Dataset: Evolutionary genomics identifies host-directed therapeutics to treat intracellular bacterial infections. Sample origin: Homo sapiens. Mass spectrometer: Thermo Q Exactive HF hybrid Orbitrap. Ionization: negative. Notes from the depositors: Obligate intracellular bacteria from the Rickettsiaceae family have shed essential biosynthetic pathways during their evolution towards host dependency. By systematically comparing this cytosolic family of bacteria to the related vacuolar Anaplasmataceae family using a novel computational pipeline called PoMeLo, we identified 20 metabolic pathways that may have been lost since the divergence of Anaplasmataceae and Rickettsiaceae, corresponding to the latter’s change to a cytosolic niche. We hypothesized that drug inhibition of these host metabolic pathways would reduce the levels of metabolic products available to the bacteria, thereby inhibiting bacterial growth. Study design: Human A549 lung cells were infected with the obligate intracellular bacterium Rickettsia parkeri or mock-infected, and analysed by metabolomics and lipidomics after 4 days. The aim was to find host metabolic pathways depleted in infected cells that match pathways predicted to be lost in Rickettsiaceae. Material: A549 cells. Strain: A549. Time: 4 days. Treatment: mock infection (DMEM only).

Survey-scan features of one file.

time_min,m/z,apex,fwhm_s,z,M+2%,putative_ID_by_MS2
5.13,221.8994,1.1e7,4,2,-,
5.13,888.6727,6.0e6,4,-,-,
5.13,887.0850,5.7e6,3,1,-,
5.13,222.1501,5.4e6,4,-,-,
5.14,774.5303,9.7e7,4,1,-,PS 35:1; C41H78NO10P [M-H]-
5.14,871.5721,5.4e7,4,1,-,
5.14,836.5457,4.9e7,3,1,-,PS 40:5; C46H80NO10P [M-H]-
5.14,899.5666,3.3e7,4,1,-,PI 39:4; C48H85O13P [M-H]-
5.14,885.5493,1.6e7,4,1,-,PI 38:4; C47H83O13P [M-H]-
5.14,222.1431,8.5e6,4,-,-,
5.14,301.7962,7.4e6,4,-,-,
5.14,821.5558,5.6e6,4,1,-,
5.14,770.5364,3.4e6,4,-,-,
5.14,859.5328,3.1e6,3,-,-,
5.14,592.4359,2.4e6,2,-,-,
5.14,728.5244,2.1e6,3,-,-,
5.15,325.1843,7.9e6,4,-,-,
5.15,265.1480,6.7e6,5,-,-,
5.15,794.5354,5.0e6,4,-,-,
5.15,937.5829,4.2e6,3,-,-,
5.15,744.5215,3.9e6,3,1,-,
5.16,786.5303,2.0e8,3,1,17,PS 36:2; C42H78NO10P [M-H]-
5.16,847.5720,3.4e7,3,1,12,
5.16,673.4820,2.4e7,3,1,10,
5.16,824.5456,1.4e7,4,1,-,C45H79NO10P-
5.16,738.5097,1.1e7,3,1,-,PE 36:4; C41H74NO8P [M-H]-
5.16,311.1687,7.3e6,4,1,-,C17H27O3S-
5.16,700.4945,5.2e6,3,1,-,PE 33:2; C38H72NO8P [M-H]-
5.16,391.2887,4.8e6,5,-,-,
5.16,925.5830,2.9e6,5,-,-,
5.16,835.5344,2.9e6,3,-,-,
5.16,228.3968,2.8e6,4,-,-,
5.16,228.4027,2.4e6,3,-,-,
5.16,377.2727,2.0e6,5,-,-,
5.16,812.5460,3.6e8,3,1,13,
5.16,913.5825,2.5e8,3,1,17,PI 40:4; C49H87O13P [M-H]-
5.16,760.5146,1.6e8,4,1,14,PS 34:1; C40H76NO10P [M-H]-
5.16,746.5354,5.5e7,3,1,11,
5.16,875.5671,4.8e7,3,1,19,PI 37:2; C46H85O13P [M-H]-
5.16,800.5465,3.6e7,3,-,-,PS 37:2; C43H80NO10P [M-H]-
5.16,810.5303,3.5e7,3,1,-,
5.16,720.4984,2.3e7,2,1,-,
5.16,712.4935,2.2e7,2,1,-,PE 34:3; C39H72NO8P [M-H]-
5.16,901.5789,1.7e7,3,1,-,
5.16,659.5144,1.2e7,2,1,-,
5.16,873.5841,8.8e6,4,1,-,
5.16,301.7863,6.9e6,2,-,-,
5.16,885.5918,6.2e6,2,1,-,
5.16,850.5599,5.8e6,4,1,-,
5.16,339.1999,5.1e6,4,-,-,
5.16,784.5145,4.4e6,3,-,-,
5.16,798.5308,3.9e6,4,-,-,
5.16,670.4833,3.1e6,2,-,-,
5.16,834.5280,3.0e6,3,-,-,
5.16,686.4782,2.7e6,2,-,-,
5.16,758.4988,2.7e6,4,-,-,
5.17,838.5604,2.8e7,3,1,19,
5.17,827.5827,2.5e7,3,1,17,PG 40:3; C46H85O10P [M-H]-
5.17,826.5622,1.4e7,3,-,-,
5.17,759.5199,1.1e7,5,-,-,
5.17,796.5515,6.9e6,2,1,-,
5.17,772.5501,6.4e6,2,-,-,
5.17,799.5509,5.9e6,5,-,-,PG 38:3; C44H81O10P [M-H]-
5.17,702.5455,5.2e6,4,-,-,
5.17,699.4981,3.9e6,3,-,-,
5.17,736.4781,3.7e6,3,-,-,
5.17,589.4516,2.7e6,3,-,-,
5.17,795.5373,2.5e6,4,-,-,
5.17,733.5027,2.5e6,3,-,-,
5.17,297.1529,2.2e6,5,-,-,
5.20,773.5462,7.7e6,5,-,-,
5.21,1508.0894,1.9e6,4,1,61,
5.21,1522.1066,2.9e6,4,1,48,
5.24,887.6706,4.1e6,4,1,-,
5.24,887.4640,3.9e6,5,-,-,
5.24,887.4863,2.8e6,2,1,-,
5.25,826.5615,4.9e6,9,1,-,
5.26,568.4950,5.2e6,4,1,7,
5.26,841.5804,4.5e6,4,1,-,
5.26,554.4794,2.7e6,4,1,-,
5.28,762.5091,2.8e6,4,1,-,PE 38:6; C43H74NO8P [M-H]-
5.28,712.4932,2.0e6,5,-,-,
5.28,840.5767,8.1e6,5,-,-,
5.28,763.5981,6.7e6,4,1,14,
5.29,875.5666,5.1e6,10,1,18,PI 37:2; C46H85O13P [M-H]-
5.29,749.5826,4.1e6,4,1,14,SM 34:0;O2; C39H81N2O6P [M+HCOO]-
5.30,800.5479,2.1e6,3,-,-,
5.31,720.4985,2.7e7,4,1,11,
5.31,790.5617,9.9e7,5,1,13,
5.31,776.5462,5.7e7,5,1,13,
5.31,812.5462,4.0e7,4,1,13,
5.31,838.5615,1.3e7,4,1,-,
5.31,760.5151,1.1e7,4,1,24,PS 34:1; C40H76NO10P [M-H]-
5.31,786.5306,1.1e7,4,1,80,PS 36:2; C42H78NO10P [M-H]-
5.31,773.5469,1.0e7,4,1,15,
5.31,1548.1215,3.0e6,5,1,43,
5.31,716.5247,2.3e6,4,1,-,
5.31,810.5302,2.2e6,4,1,-,
5.31,1508.0903,1.9e6,4,1,47,
5.32,738.5094,9.7e6,3,1,11,PE 36:4; C41H74NO8P [M-H]-
5.32,1522.1055,3.4e6,4,1,51,
5.33,746.5119,7.2e6,4,1,12,
5.33,774.5318,2.2e6,5,1,-,
5.34,863.5670,4.5e7,5,1,14,PI 36:1; C45H85O13P [M-H]-
5.34,866.5935,4.3e6,7,1,16,
5.34,758.5801,3.8e6,4,1,11,
5.34,852.5778,2.4e6,6,1,-,PC 38:5; C46H82NO8P [M+HCOO]-
5.37,594.5110,6.8e6,4,1,9,C36H68NO5-
5.37,580.4952,4.0e6,4,1,8,
5.37,597.4856,1.9e6,4,1,15,
5.38,816.5775,5.2e7,10,1,14,PC 34:2; C42H80NO8P [M+CH3COO]-
5.38,802.5617,3.3e7,11,1,-,PC 34:2; C42H80NO8P [M+HCOO]-
5.38,688.4932,1.4e7,5,1,11,
5.38,799.5620,4.3e6,11,1,-,
5.39,1546.1059,2.5e6,4,1,-,
5.40,788.5462,1.7e8,6,1,-,
5.40,901.5828,2.1e7,5,1,18,PI 39:3; C48H87O13P [M-H]-
5.42,748.5520,2.4e6,5,1,-,
5.43,738.5094,2.1e7,4,1,12,PE 36:4; C41H74NO8P [M-H]-
5.44,636.2783,1.2e7,4,1,8,
5.45,889.5827,3.4e7,5,1,17,PI 38:2; C47H87O13P [M-H]-
5.45,842.5930,1.3e7,15,1,14,
5.45,828.5771,8.2e6,15,1,-,
5.45,778.5609,2.4e6,4,1,9,
5.46,716.5156,2.8e6,11,-,-,
5.48,775.5500,1.9e7,6,1,-,PG 36:1; C42H81O10P [M-H]-
5.48,850.5980,2.5e6,4,-,-,
5.50,764.5248,3.7e7,5,1,13,PE 38:5; C43H76NO8P [M-H]-
5.51,750.5667,7.7e6,5,1,12,C38H78NO7P [M+CH3COO]-
5.51,580.4953,1.9e6,5,1,-,
5.52,736.5513,5.3e6,4,1,-,
5.52,811.6213,2.6e6,4,1,10,
5.52,864.5709,2.3e6,5,1,-,
5.54,810.5672,2.4e6,4,1,-,
5.54,492.3622,1.8e6,25,-,-,
5.54,746.5145,5.5e7,4,1,13,
5.54,824.5829,4.0e6,4,1,-,
5.55,714.5092,2.5e7,11,1,-,PE 34:2; C39H74NO8P [M-H]-
5.55,804.5765,8.0e6,5,1,-,
5.55,901.5827,1.9e6,5,1,-,PI 39:3; C48H87O13P [M-H]-
5.57,696.4985,1.8e7,5,1,11,
5.58,850.5984,1.9e6,6,1,-,
5.59,393.3740,1.3e7,4,1,4,
5.60,367.3581,1.5e7,4,1,4,
5.60,582.5110,3.2e6,4,1,9,
5.60,568.4951,2.1e6,4,1,12,
5.61,814.5613,1.2e7,10,1,-,PS 38:2; C44H82NO10P [M-H]-
5.61,772.5299,1.1e7,5,1,11,C45H76NO7P [M-H]-
5.61,774.5678,8.3e6,4,1,-,
5.61,760.5499,5.6e6,4,1,-,
5.61,830.5923,4.2e6,7,1,12,
5.62,854.5917,2.2e6,7,-,-,C46H84NO8P [M+HCOO]-
5.65,826.5988,1.1e7,4,1,7,C46H85NO9P-
5.65,812.5831,7.2e6,4,1,-,C44H82NO7P [M+HCOO]-
5.66,800.5831,2.7e6,8,1,-,C42H80NO7P [M+CH3COO]-
5.69,838.5984,2.9e6,5,1,-,
5.70,762.5669,2.0e7,5,1,14,
5.70,852.6140,5.0e6,5,1,-,C46H84NO7P [M+CH3COO]-
5.70,759.5673,2.5e6,5,1,10,
5.71,915.5987,3.3e7,4,1,18,PI 40:3; C49H89O13P [M-H]-
5.71,776.5824,3.2e7,5,1,13,C40H80NO7P [M+CH3COO]-
5.71,672.4986,1.6e7,5,-,-,
5.72,1440.0810,3.6e6,3,1,41,
5.73,722.5144,2.5e8,4,1,12,C41H73NO7P-
5.74,1446.0333,6.0e6,4,1,42,
5.74,789.6195,1.9e6,5,1,-,
5.75,803.6047,4.3e6,5,1,-,
5.77,788.5829,5.2e6,6,1,9,
5.77,752.5237,2.7e6,5,1,-,PE 37:4; C42H76NO8P [M-H]-
5.77,1456.0747,2.1e6,4,1,45,
5.77,802.5982,9.3e6,6,-,-,
5.77,840.5769,8.1e6,9,1,-,
5.78,792.5774,3.9e7,4,1,13,
5.78,868.6086,3.7e6,7,1,-,PC 38:4; C46H84NO8P [M+CH3COO]-
5.80,778.5619,2.4e7,4,1,12,
5.80,775.5661,4.8e6,5,-,-,
5.80,774.5690,4.8e6,5,-,-,
5.80,473.4001,5.0e7,4,1,7,
5.80,519.4058,7.9e6,4,1,9,
5.80,854.5919,2.4e6,7,1,-,PC 38:4; C46H84NO8P [M+HCOO]-
5.81,516.4061,3.8e6,4,1,-,
5.84,748.5298,1.0e8,7,1,-,C43H76NO7P [M-H]-
5.84,672.4986,2.9e7,4,1,14,
5.86,702.5081,3.5e6,4,1,-,PE 33:1; C38H74NO8P [M-H]-
5.86,744.5564,3.1e6,6,1,18,
5.86,915.5982,2.6e6,4,-,-,PI 40:3; C49H89O13P [M-H]-
5.86,818.5933,1.8e8,6,1,14,
5.86,804.5778,1.0e8,6,1,14,
5.86,724.5296,7.3e7,4,1,12,C41H76NO7P [M-H]-
5.86,801.5783,1.6e7,6,-,-,
5.86,1578.1683,8.0e6,5,1,56,
5.86,778.5388,4.7e6,4,1,11,C44H78NO8P [M-H]-
5.86,1564.1533,4.7e6,5,1,53,
5.86,761.5338,3.4e6,4,-,-,
5.86,714.5087,3.1e6,4,1,-,PE 34:2; C39H74NO8P [M-H]-
5.86,803.5842,2.6e6,5,-,-,
5.88,698.5142,1.3e8,4,1,12,C39H74NO7P [M-H]-
5.88,750.5422,2.8e7,5,1,11,
5.88,728.5246,9.2e6,5,1,9,PE 35:2; C40H76NO8P [M-H]-
5.88,802.5832,7.8e6,5,-,-,
